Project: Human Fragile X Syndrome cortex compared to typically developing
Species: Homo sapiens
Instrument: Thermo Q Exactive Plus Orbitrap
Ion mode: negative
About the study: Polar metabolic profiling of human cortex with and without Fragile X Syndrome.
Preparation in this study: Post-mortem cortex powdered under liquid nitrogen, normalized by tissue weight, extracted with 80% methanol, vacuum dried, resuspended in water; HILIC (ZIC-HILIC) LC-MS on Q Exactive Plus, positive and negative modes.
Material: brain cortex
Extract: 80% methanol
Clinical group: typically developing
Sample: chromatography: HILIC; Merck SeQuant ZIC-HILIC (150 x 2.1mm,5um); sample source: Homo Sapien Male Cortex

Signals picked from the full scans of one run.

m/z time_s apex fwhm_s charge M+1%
294.027 373 5.8e4 11 - -
162.066 373 4.8e4 14 - -
307.085 373 4.3e4 16 - -
174.016 375 7.7e4 22 - -
247.063 375 7.7e4 4 - -
232.924 375 7.1e4 3 - -
273.109 375 5.6e4 21 - -
125.035 375 5.3e4 7 - -
399.108 376 2.8e5 17 1 19
317.018 376 2.1e5 19 1 11
121.049 376 1.6e5 17 - -
124.985 376 1.4e5 6 - -
183.077 376 5.3e4 23 - -
315.003 376 4.2e4 12 - -
131.035 378 1.2e5 9 - -
146.972 378 7.0e4 17 - -
74.992 378 4.5e4 38 - -
346.081 379 2.5e5 18 1 9
125.990 379 2.2e5 20 - -
264.060 379 7.5e4 16 1 7
144.957 379 6.2e4 17 - -
298.957 379 5.8e4 14 - -
315.039 379 5.6e4 10 - -
186.025 379 5.1e4 33 - -
117.055 379 5.0e4 63 - -
336.080 379 4.4e4 19 - -
288.946 379 4.0e4 12 - -
272.972 379 3.5e5 13 1 5
201.124 381 9.3e4 23 - -
293.115 381 3.9e4 23 - -
148.051 382 1.4e5 16 - -
122.035 382 9.4e4 7 - -
122.975 382 8.6e4 16 - -
376.934 382 8.4e4 19 1 19
137.035 382 7.9e4 25 - -
124.050 382 7.0e4 6 - -
180.033 382 5.5e4 16 - -
138.066 382 3.8e4 13 - -
86.023 382 3.8e4 6 - -
145.051 383 2.2e5 14 - -
